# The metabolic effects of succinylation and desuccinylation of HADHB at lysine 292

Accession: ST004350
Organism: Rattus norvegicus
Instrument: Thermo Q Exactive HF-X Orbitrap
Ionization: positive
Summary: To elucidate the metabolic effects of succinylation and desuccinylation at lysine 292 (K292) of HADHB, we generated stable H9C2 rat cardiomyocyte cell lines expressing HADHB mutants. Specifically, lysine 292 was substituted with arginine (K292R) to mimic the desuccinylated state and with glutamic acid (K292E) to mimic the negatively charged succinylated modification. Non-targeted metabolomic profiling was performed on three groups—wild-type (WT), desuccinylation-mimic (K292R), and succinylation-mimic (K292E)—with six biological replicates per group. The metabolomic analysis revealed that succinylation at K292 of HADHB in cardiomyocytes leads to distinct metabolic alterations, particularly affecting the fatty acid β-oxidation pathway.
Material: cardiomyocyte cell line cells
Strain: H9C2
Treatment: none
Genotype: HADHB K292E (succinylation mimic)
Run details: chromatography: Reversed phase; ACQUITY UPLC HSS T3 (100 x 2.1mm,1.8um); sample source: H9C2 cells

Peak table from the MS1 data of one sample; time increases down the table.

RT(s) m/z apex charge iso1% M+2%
411 271.2257 7.3e6 1 24 -
411 744.5893 6.7e6 - - -
411 124.0870 3.1e6 - - -
411 296.2592 2.7e6 - - -
411 219.1380 2.3e6 - - -
411 745.5500 2.3e6 - - -
411 128.1434 1.7e6 - - -
411 369.3520 1.7e6 - - -
411 183.1341 1.2e6 - - -
411 302.2153 1.1e6 - - -
412 346.2213 8.4e6 - - -
412 426.3594 7.1e6 1 33 -
412 309.2054 6.2e6 - - -
412 530.3226 5.8e6 - - -
412 757.5590 4.1e6 - - -
412 832.5781 2.7e6 1 67 -
412 300.2894 2.5e6 - - -
412 818.5983 2.5e6 - - -
412 113.0597 2.5e6 - - -
412 691.5577 2.4e6 - - -
412 329.1965 2.3e6 - - -
412 700.5270 1.9e6 - - -
412 360.2990 1.8e6 - - -
412 123.0805 1.6e6 - - -
412 82.9506 1.2e6 - - -
412 163.0391 1.1e6 - - -
412 87.5098 1.1e6 - - -
412 183.1421 1.0e6 - - -
413 433.1784 4.9e6 - - -
413 837.6172 3.7e6 - - -
413 777.5659 3.1e6 - - -
413 888.7005 2.9e6 - - -
413 727.5477 2.3e6 - - -
413 738.5411 2.3e6 - - -
413 201.1639 2.1e6 - - -
413 771.5728 1.9e6 - - -
413 343.2866 1.8e6 - - -
413 282.2794 1.8e6 - - -
413 846.6678 1.7e6 - - -
413 141.0907 1.6e6 - - -
413 78.5028 1.2e6 - - -
413 225.2216 1.1e6 - - -
413 90.0649 9.8e5 - - -
414 717.5891 7.1e6 - - -
414 774.6013 5.9e6 1 44 -
414 612.5064 4.5e6 1 42 -
414 754.5331 4.2e6 1 54 -
414 845.6776 3.8e6 - - -
414 204.1379 3.7e6 - - -
414 795.6189 3.4e6 - - -
414 796.5867 3.2e6 - - -
414 558.4326 2.6e6 - - -
414 789.6102 2.0e6 - - -
414 249.1850 1.4e6 - - -
414 84.3953 1.4e6 - - -
414 190.0495 1.1e6 - - -
414 242.2842 4.2e6 - - -
414 763.6018 3.7e6 - - -
414 221.1170 3.3e6 - - -
414 295.2262 2.7e6 - - -
414 781.5608 2.7e6 - - -
414 531.3267 1.9e6 - - -
414 130.5856 1.6e6 - - -
414 209.1535 1.1e6 - - -
415 793.5918 3.4e6 - - -
415 542.3887 3.3e6 - - -
415 294.2062 3.0e6 - - -
416 454.3385 8.5e6 1 29 -
416 792.5789 7.1e6 - - -
416 410.3106 4.7e6 - - -
416 499.3663 2.1e6 - - -
416 459.2916 1.5e6 - - -
416 120.1019 1.4e6 - - -
417 391.2854 8.1e6 1 30 16
417 510.3543 3.8e6 - - -
417 593.3668 7.0e6 1 43 -
417 482.3598 7.0e6 - - -
417 621.4145 6.9e6 - - -
418 550.3408 6.3e6 - - -
418 507.3168 5.7e6 - - -
418 132.0992 5.1e6 - - -
418 313.2344 4.2e6 - - -
418 121.3440 3.4e6 - - -
419 99.0845 5.7e6 - - -
419 177.1119 5.3e6 - - -
419 132.1048 4.1e6 - - -
419 110.3420 3.7e6 - - -
419 111.3260 2.6e6 - - -
420 357.2606 8.3e6 - - -
420 469.3939 7.4e6 - - -
420 110.3377 4.6e6 - - -
420 94.8245 3.0e6 - - -
420 99.0806 7.4e6 - - -
420 327.2017 5.6e6 - - -
420 513.4187 4.4e6 - - -
420 105.8305 3.2e6 - - -
420 556.4405 2.9e6 - - -
420 419.2620 2.6e6 - - -
421 718.5729 7.9e6 - - -
421 380.3369 3.1e6 - - -
422 464.3154 8.7e6 - - -
422 751.5435 7.3e6 - - -
422 326.3773 6.3e6 - - -
422 726.5375 3.1e6 - - -
422 763.5941 3.0e6 - - -
423 512.4166 8.2e6 - - -
423 756.5518 5.8e6 1 51 -
423 766.5738 5.5e6 - - -
423 510.3538 4.9e6 - - -
423 813.6178 2.7e6 - - -
423 689.5609 2.4e6 - - -
423 794.6058 7.2e6 - - -
423 279.1588 6.9e6 - - -
423 744.5893 5.6e6 1 43 -
423 834.5941 5.1e6 1 53 -
423 792.5919 4.8e6 1 47 -
423 773.5896 3.7e6 - - -
423 690.5444 3.7e6 - - -
423 846.6702 3.0e6 - - -
423 406.3692 1.7e6 - - -
423 84.2839 1.7e6 - - -
423 84.6193 1.7e6 - - -
424 280.2488 6.6e6 - - -
424 768.5905 5.4e6 - - -
424 836.6162 4.1e6 1 59 -
424 721.5525 3.5e6 - - -
424 149.0230 3.5e6 - - -
424 102.0916 3.1e6 - - -
424 330.3376 2.0e6 - - -
424 120.1021 1.9e6 - - -
424 128.1434 1.7e6 - - -
424 87.4010 1.2e6 - - -
424 81.5047 1.2e6 - - -
425 111.0206 1.3e6 - - -
425 78.5028 1.3e6 - - -
425 84.6218 1.2e6 - - -
426 774.5995 4.6e6 1 50 -
426 284.2938 2.4e6 - - -
426 849.6253 2.3e6 - - -
426 789.6102 1.7e6 - - -
426 81.3961 1.3e6 - - -
426 183.1341 8.2e5 - - -
426 780.5523 3.4e6 - - -
426 754.5326 3.3e6 1 61 -
426 770.5959 1.8e6 - - -
426 390.3369 1.3e6 - - -
427 850.6104 5.1e6 - - -
427 802.6200 2.4e6 - - -
427 894.6314 2.3e6 - - -
427 368.3534 2.1e6 - - -
427 865.5980 1.1e6 - - -
427 777.5664 1.1e6 - - -
427 798.6066 1.1e6 - - -
428 482.3685 1.2e6 - - -
428 88.1126 1.1e6 - - -
428 122.0967 1.1e6 - - -
428 356.3161 8.0e5 - - -
429 763.5554 7.9e6 1 31 -
429 351.3223 7.4e6 1 20 -
429 455.3751 2.6e6 - - -
429 679.4577 6.1e6 1 38 -
429 86.0970 6.0e6 - - -
429 695.4303 4.4e6 1 42 -
429 723.4866 3.5e6 - - -
429 739.4579 2.3e6 - - -
429 129.1387 1.3e6 - - -
429 370.3686 1.1e6 - - -
429 79.8353 1.1e6 - - -
429 112.8959 8.8e5 - - -
429 75.0551 8.0e5 - - -
429 558.4397 7.7e5 - - -
430 651.4110 6.4e6 1 35 -
430 342.3369 4.9e6 1 30 -
430 146.6090 1.3e6 - - -
430 147.1207 1.2e6 - - -
430 288.1749 1.1e6 - - -
430 157.6154 1.0e6 - - -
430 369.3539 6.3e5 - - -
431 607.3809 8.8e6 1 32 -
431 563.3525 5.3e6 1 34 -
431 410.3466 4.7e6 - - -
431 305.2680 2.1e6 - - -
431 366.3191 1.7e6 - - -
431 948.7170 1.6e6 1 60 -
431 415.3039 1.1e6 - - -
431 160.1333 8.3e5 - - -
431 393.3208 8.1e5 - - -
431 146.6159 7.2e5 - - -
432 503.3524 4.0e6 1 32 -
432 322.2956 3.2e6 - - -
432 678.4768 1.7e6 - - -
432 459.3284 1.6e6 - - -
432 570.4607 1.5e6 - - -
432 519.3302 1.4e6 - - -
432 327.2496 1.1e6 - - -
432 87.0446 1.1e6 - - -
432 349.2954 8.3e5 - - -
432 475.3040 7.5e5 - - -
432 590.4257 2.0e6 - - -
432 546.3983 1.7e6 - - -
432 524.3690 1.3e6 - - -
432 502.3725 1.2e6 - - -
432 417.3772 1.1e6 - - -
432 595.3734 7.3e5 - - -
433 904.6986 2.0e6 1 52 -
433 523.2480 1.1e6 - - -
433 887.6506 1.0e6 - - -
434 485.2892 4.5e6 1 29 -
434 502.3182 3.3e6 1 37 -
434 588.3873 1.8e6 1 42 -
434 336.3114 1.7e6 - - -
434 530.3488 1.6e6 - - -
434 621.4149 6.5e5 - - -
435 759.5672 4.6e6 - - -
435 440.2856 1.0e6 - - -
435 594.3688 8.2e5 - - -
435 768.5911 1.1e6 - - -
435 440.3017 6.6e5 - - -
435 719.5873 6.1e5 - - -
437 358.3683 4.1e6 1 22 -
437 284.2943 1.1e6 - - -
437 482.3688 9.2e5 - - -
437 725.5390 7.3e5 - - -
437 726.5481 6.1e5 - - -
438 860.6725 3.3e6 1 62 16
438 952.6831 8.8e5 1 54 -
438 438.3433 7.8e5 - - -
439 864.6284 4.2e6 1 60 21
439 908.6557 1.9e6 1 74 -
439 820.6014 7.8e6 1 53 18
439 816.6428 3.4e6 1 52 -
439 825.5564 1.2e6 1 37 -
439 841.5242 9.1e5 - - -
440 781.5250 2.0e6 - - -
440 797.5066 1.5e6 1 46 -
440 482.3243 8.2e5 1 37 -
441 737.4984 3.8e6 1 37 -
441 754.4740 9.9e5 1 37 -
441 104.1148 7.8e5 - - -
442 693.4752 5.7e6 1 41 -
442 709.4493 4.4e6 1 35 17
442 753.4812 2.4e6 - - -
442 76.5006 1.1e6 - - -
442 788.6011 7.8e5 - - -
442 649.4521 7.9e6 - - -
442 665.4206 6.4e6 1 36 13
443 672.5253 1.0e6 1 44 -
443 651.4582 7.2e5 - - -
444 621.3984 7.0e6 1 30 15
444 539.4184 2.2e6 - - -
444 628.5026 1.6e6 - - -
444 570.4585 1.0e6 - - -
444 583.4417 8.9e5 - - -
444 585.4781 6.9e5 - - -
445 451.3645 6.9e6 1 23 4
445 495.3872 4.1e6 1 17 -
445 540.4505 3.0e6 1 31 -
445 380.3369 1.6e6 1 19 -
445 526.4301 1.4e6 1 31 -
445 128.1006 7.3e5 - - -
445 363.3093 7.0e5 - - -
445 718.5833 6.3e5 - - -
445 489.3171 8.2e6 1 27 11
445 429.3177 6.6e6 1 28 -
445 496.4212 3.4e6 1 32 -
445 407.3378 3.2e6 1 24 -
445 445.2892 2.1e6 - - -
445 482.4029 1.8e6 1 25 -
445 452.3963 1.3e6 1 28 -
445 438.3777 5.9e5 - - -
446 341.2660 1.0e6 - - -
446 431.3925 6.9e5 - - -
446 385.2935 6.4e5 1 35 -
448 777.5672 1.3e6 1 55 -
448 104.1153 7.6e5 - - -
448 773.6182 1.3e6 - - -
449 124.0869 5.5e6 - - -
450 966.6917 8.9e5 1 45 -
450 718.5730 7.3e5 - - -
451 772.6143 2.6e6 - - -
451 922.6654 1.7e6 1 47 -
451 524.3693 7.7e5 - - -
451 878.6346 3.0e6 1 51 17
451 855.5446 1.3e6 1 37 -
451 839.5722 1.3e6 1 38 -
451 883.5892 6.6e5 - - -
452 834.6077 6.4e6 1 49 17
452 795.5380 2.9e6 1 36 -
453 751.5169 4.2e6 1 45 -
453 767.4935 3.3e6 - - -
453 811.5167 2.4e6 1 40 20
453 83.0612 1.4e6 - - -
453 104.0989 7.1e5 - - -
453 104.1010 6.7e5 - - -
454 723.4671 4.0e6 1 38 18
454 708.4947 2.3e6 1 21 -
454 78.0579 7.3e5 - - -
454 663.4623 5.4e6 1 38 -
454 679.4398 3.1e6 1 36 16
454 686.5404 6.4e5 1 41 -
455 526.4303 4.6e6 1 34 -
455 570.4593 4.4e6 1 38 8
455 482.4032 3.4e6 1 26 -
455 619.4407 2.5e6 1 36 -
455 438.3776 1.6e6 1 26 -
455 635.4165 1.2e6 1 46 -
455 591.3853 7.2e5 1 36 -
456 547.3586 7.4e5 1 34 -
456 503.3347 6.5e5 1 31 -
457 531.3861 1.2e6 1 32 -
457 575.4133 1.1e6 1 33 -
457 728.5921 3.6e6 1 40 -
457 487.3603 1.3e6 1 27 -
458 124.0869 6.8e6 - - -
458 733.5469 4.5e6 - - -
458 649.4521 1.2e6 - - -
458 749.5211 8.9e5 - - -
458 693.4748 6.7e5 1 39 -
459 605.4253 1.4e6 1 43 -
460 561.3982 2.2e6 1 32 5
460 394.3524 7.1e5 1 30 -
460 399.3082 7.1e5 1 24 -
460 473.3429 3.7e6 1 28 5
460 517.3690 3.0e6 1 30 6
460 429.3178 1.6e6 1 23 -
460 443.3358 1.1e6 1 30 -
460 703.5723 1.1e6 - - -
461 355.2822 1.2e6 1 23 -
462 333.2993 1.1e6 1 17 -
462 350.3276 7.5e5 1 27 -
463 733.5570 3.1e6 - - -
463 445.4074 2.3e6 1 27 5
464 731.6104 5.9e5 - - -
464 937.6931 1.0e6 1 30 -
465 892.6539 4.7e6 1 37 13
465 936.6769 2.0e6 - - -
465 913.5875 8.5e5 1 49 20
465 980.7020 7.0e5 1 73 24
466 869.5628 1.6e6 1 37 23
466 83.0610 1.2e6 - - -
466 897.6128 1.2e6 1 45 -
467 848.6292 6.4e6 1 48 16
467 853.5869 1.9e6 1 53 -
467 809.5581 3.6e6 - - -
467 825.5315 2.4e6 1 48 18
467 806.6232 1.4e6 - - -
468 765.5348 4.5e6 1 43 -
468 781.5011 2.6e6 - - -
468 788.6128 1.0e6 1 31 -
469 721.5075 4.6e6 1 41 10
469 734.5718 2.0e6 - - -
469 677.4851 1.6e6 - - -
469 744.5884 8.2e5 1 43 -
470 672.5249 5.3e6 1 38 8
470 737.4765 2.4e6 1 47 19
470 677.4765 2.1e6 - - -
470 693.4558 9.9e5 1 52 -
470 747.5626 7.6e5 - - -
471 628.5008 1.7e6 1 32 -
471 678.4885 6.8e5 - - -
472 702.5315 1.7e6 - - -
472 584.4757 1.7e6 1 34 -
473 540.4483 1.7e6 1 34 8
473 605.4004 6.5e5 1 22 -
473 874.6786 7.1e5 1 56 21
473 452.3957 6.0e5 - - -
474 589.4303 8.6e5 1 32 -
475 545.4050 1.5e6 1 32 8
475 879.6411 1.0e6 1 49 18
475 457.3480 8.0e5 1 22 -
475 809.5708 6.8e5 - - -
476 124.0869 8.0e6 1 6 -
477 501.3768 2.1e6 1 29 6
478 496.4184 1.3e6 1 35 -
479 902.7159 1.1e6 - - -
479 413.3248 6.1e5 1 26 -
480 994.7282 6.2e5 1 53 18
481 950.6954 2.1e6 1 57 20
481 955.6535 8.1e5 1 49 11
481 971.6301 6.4e5 1 58 22
482 911.6303 1.4e6 1 44 12
482 927.6019 1.1e6 1 49 19
483 906.6727 3.6e6 1 63 25
483 862.6402 6.2e6 1 49 17
483 83.0610 2.4e6 1 5 -
483 883.5755 1.6e6 1 54 21
484 867.5976 2.5e6 1 46 -
485 823.5742 4.4e6 1 50 -
485 839.5466 2.3e6 1 45 20
485 85.0766 1.3e6 - - -
486 779.5486 4.7e6 1 52 13
486 761.5827 2.8e6 - - -
486 795.5265 2.2e6 1 43 19
486 830.6599 9.1e5 - - -
486 730.5714 3.7e6 - - -
487 735.5158 1.9e6 1 46 -
487 731.5635 1.5e6 - - -
487 751.4926 9.3e5 1 36 -
488 835.6071 7.6e5 - - -
488 686.5388 7.4e5 1 39 -
